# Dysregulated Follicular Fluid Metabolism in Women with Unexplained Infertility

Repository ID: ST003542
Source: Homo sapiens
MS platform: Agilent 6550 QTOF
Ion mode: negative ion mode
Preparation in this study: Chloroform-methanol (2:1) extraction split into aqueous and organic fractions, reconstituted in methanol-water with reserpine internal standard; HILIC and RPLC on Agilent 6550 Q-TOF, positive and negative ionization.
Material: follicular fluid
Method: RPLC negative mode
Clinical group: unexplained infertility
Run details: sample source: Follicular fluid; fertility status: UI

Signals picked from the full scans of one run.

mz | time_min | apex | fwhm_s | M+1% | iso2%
192.987 | 22.27 | 4.2e2 | 16 | - | -
152.880 | 22.27 | 3.2e2 | 8 | - | -
182.952 | 22.27 | 2.5e2 | 8 | - | -
110.907 | 22.33 | 6.4e2 | 11 | - | -
157.858 | 22.33 | 6.0e2 | 25 | - | -
208.899 | 22.35 | 6.4e2 | 14 | - | -
134.916 | 22.37 | 5.5e2 | 19 | - | -
192.883 | 22.37 | 5.5e2 | 12 | - | -
256.764 | 22.37 | 5.4e2 | 60 | - | -
154.956 | 22.37 | 4.7e2 | 10 | - | -
234.925 | 22.38 | 6.3e2 | 16 | - | -
252.942 | 22.38 | 4.4e2 | 7 | - | -
232.922 | 22.44 | 5.8e2 | 13 | - | -
203.795 | 22.45 | 1.2e3 | 57 | - | -
158.890 | 22.45 | 6.6e2 | 47 | - | -
110.905 | 22.45 | 4.6e2 | 22 | - | -
220.843 | 22.45 | 4.1e2 | 12 | - | -
172.956 | 22.45 | 3.3e2 | 7 | - | -
223.834 | 22.47 | 5.4e2 | 14 | - | -
210.897 | 22.49 | 7.2e2 | 23 | - | -
115.919 | 22.49 | 5.7e2 | 14 | - | -
122.891 | 22.49 | 4.4e2 | 33 | - | -
116.994 | 22.49 | 3.6e2 | 11 | - | -
258.817 | 22.49 | 3.3e2 | 21 | - | -
132.882 | 22.50 | 1.4e3 | 52 | - | -
210.892 | 22.50 | 5.7e2 | 15 | - | -
140.914 | 22.50 | 5.3e2 | 18 | - | -
162.014 | 22.50 | 3.0e2 | 7 | - | -
178.830 | 22.50 | 2.5e2 | 5 | - | -
163.837 | 22.52 | 8.3e2 | 16 | - | -
138.919 | 22.55 | 6.2e2 | 27 | - | -
348.884 | 22.55 | 4.1e2 | 14 | - | -
168.830 | 22.55 | 3.7e2 | 21 | - | -
264.779 | 22.57 | 4.4e2 | 9 | - | -
152.880 | 22.57 | 4.4e2 | 25 | - | -
177.836 | 22.57 | 4.1e2 | 11 | - | -
135.892 | 22.59 | 3.8e2 | 12 | - | -
264.774 | 22.59 | 3.7e2 | 10 | - | -
180.988 | 22.62 | 3.4e2 | 22 | - | -
234.929 | 22.64 | 6.0e2 | 19 | - | -
159.842 | 22.66 | 5.9e2 | 20 | - | -
194.927 | 22.66 | 4.4e2 | 26 | - | -
232.923 | 22.69 | 4.7e2 | 8 | - | -
156.948 | 22.71 | 1.1e3 | 11 | - | -
202.800 | 22.71 | 5.4e2 | 23 | - | -
129.889 | 22.72 | 5.4e2 | 18 | - | -
212.890 | 22.72 | 4.3e2 | 11 | - | -
268.907 | 22.72 | 3.9e2 | 20 | - | -
217.848 | 22.72 | 3.2e2 | 7 | - | -
346.884 | 22.74 | 5.6e2 | 29 | - | -
218.930 | 22.74 | 4.4e2 | 15 | - | -
172.955 | 22.76 | 4.4e2 | 8 | - | -
192.885 | 22.77 | 6.9e2 | 26 | - | -
177.838 | 22.81 | 5.1e2 | 14 | - | -
220.925 | 22.81 | 4.2e2 | 9 | - | -
115.915 | 22.82 | 4.6e2 | 6 | - | -
116.994 | 22.82 | 4.3e2 | 14 | - | -
254.767 | 22.82 | 3.1e2 | 8 | - | -
140.915 | 22.86 | 3.9e2 | 12 | - | -
132.885 | 22.87 | 1.3e3 | 6 | - | -
192.988 | 22.87 | 3.8e2 | 8 | - | -
170.837 | 22.91 | 6.5e2 | 10 | - | -
132.866 | 22.91 | 5.8e2 | 6 | - | -
144.945 | 22.92 | 3.4e2 | 5 | - | -
